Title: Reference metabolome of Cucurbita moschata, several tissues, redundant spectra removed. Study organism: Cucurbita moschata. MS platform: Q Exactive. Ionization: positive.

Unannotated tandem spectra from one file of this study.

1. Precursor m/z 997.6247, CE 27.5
86.0970 26
125.0000 18
184.0734 100
520.3397 19

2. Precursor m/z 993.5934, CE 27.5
86.0971 27
125.0000 19
184.0734 100
518.3243 18

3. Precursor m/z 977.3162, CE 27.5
107.0495 46
150.9913 45
193.0020 26
208.9967 40
219.0175 32
237.0279 58
295.0334 53
383.0646 100
441.1069 36
517.1225 38

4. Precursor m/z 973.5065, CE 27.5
79.0550 1
91.0547 2
93.0698 1
105.0701 1
202.8114 1
383.3123 1
413.0724 1
775.7373 1
973.5068 100

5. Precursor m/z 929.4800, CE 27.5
105.0703 1
929.4801 100

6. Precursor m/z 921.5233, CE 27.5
70.0658 1
86.0970 1
107.0497 1
921.5229 100

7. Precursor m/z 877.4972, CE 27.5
70.0658 2
72.0816 1
84.0815 1
86.0971 1
107.0497 1
329.0679 1
877.4972 100

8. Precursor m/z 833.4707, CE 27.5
70.0660 1
833.4710 100

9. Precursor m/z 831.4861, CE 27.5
86.0969 1
105.0703 1
184.0730 2
523.2380 1
831.4855 100

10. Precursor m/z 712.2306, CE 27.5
136.0618 100
268.1040 27

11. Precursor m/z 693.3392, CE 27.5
67.0550 1
69.0705 1
79.0549 1
81.0705 1
89.0604 1
91.0549 1
105.0700 1
693.3390 100

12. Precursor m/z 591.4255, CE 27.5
69.0709 58
71.0864 36
81.0704 46
85.0289 51
93.0704 51
121.0650 37
247.1702 30
255.2106 33
411.3603 29
591.4208 100

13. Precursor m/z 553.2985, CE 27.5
67.0550 2
79.0549 1
81.0705 1
91.0547 1
93.0706 1
105.0703 1
107.0496 1
192.9374 1
317.1957 1
553.2982 100

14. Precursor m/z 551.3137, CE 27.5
55.5303 31
70.2336 100
76.5260 26
81.3982 27
98.2080 32
110.7925 35
493.3878 29
542.9128 37
551.3111 85

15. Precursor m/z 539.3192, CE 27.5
57.0706 1
67.0550 1
69.0705 1
104.1074 1
105.0702 1
107.0497 1
184.0737 1
237.0927 1
239.2359 1
539.3193 100

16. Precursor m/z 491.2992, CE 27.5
50.4225 47
50.4590 39
52.8387 39
54.1523 41
60.4604 43
70.7746 100
76.1240 52
160.5179 44
192.7047 47
341.0565 44

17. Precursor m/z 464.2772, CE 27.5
67.0547 98
69.0342 60
69.0707 91
81.0705 100
91.0549 86
107.0858 66
109.1017 61
285.1870 83
333.2048 63
335.2605 67

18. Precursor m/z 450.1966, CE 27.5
122.0363 6
137.0596 100

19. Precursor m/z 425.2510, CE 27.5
55.0550 1
67.0549 1
70.0657 1
81.0706 1
91.0546 1
93.0702 1
95.0861 1
113.0002 1
169.0265 1
425.2509 100

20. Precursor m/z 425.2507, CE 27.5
55.0550 1
67.0551 1
70.0657 1
81.0705 1
83.0860 1
84.0813 1
91.0547 1
95.0861 2
119.0858 1
425.2510 100

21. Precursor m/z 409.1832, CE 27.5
55.0549 1
56.9655 1
69.0342 1
70.0659 2
84.0814 1
85.0291 2
97.0289 1
107.0493 1
116.9859 1
409.1828 100

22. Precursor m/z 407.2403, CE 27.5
79.0548 1
81.0706 1
84.0815 1
91.0548 1
105.0703 1
119.0853 1
133.1013 1
145.0646 1
309.1666 1
407.2404 100

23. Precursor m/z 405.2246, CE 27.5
56.9656 1
70.0981 2
70.1022 3
79.0550 1
81.0705 2
84.0818 2
107.0497 2
248.1651 1
387.2154 3
405.2250 100

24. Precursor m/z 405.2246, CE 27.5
67.0550 1
81.0706 1
84.0813 1
93.0701 1
107.0496 1
119.0862 1
291.2064 1
331.1838 1
387.2140 1
405.2248 100

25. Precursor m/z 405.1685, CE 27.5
57.0707 18
69.0706 11
70.0407 23
113.0001 37
141.0101 16
168.0210 9
169.0260 33
234.0678 10
236.0834 9
280.0732 100

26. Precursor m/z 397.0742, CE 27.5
50.7832 4
70.7558 8
70.7592 6
166.7082 5
172.6146 4
212.8531 4
337.0994 5
397.0746 100

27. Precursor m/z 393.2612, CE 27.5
67.0549 1
69.0708 1
79.0549 1
81.0706 1
95.0860 1
95.1218 1
105.0336 1
107.0858 1
155.0105 1
393.2609 100

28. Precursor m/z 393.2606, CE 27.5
80.0287 1
126.8693 1
156.9642 1
276.9532 1
393.2611 100

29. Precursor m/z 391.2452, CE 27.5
149.0234 1
317.2075 1
391.2454 100

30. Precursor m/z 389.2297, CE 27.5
202.0415 1
243.1877 1
248.7916 1
378.0045 1
389.2298 100
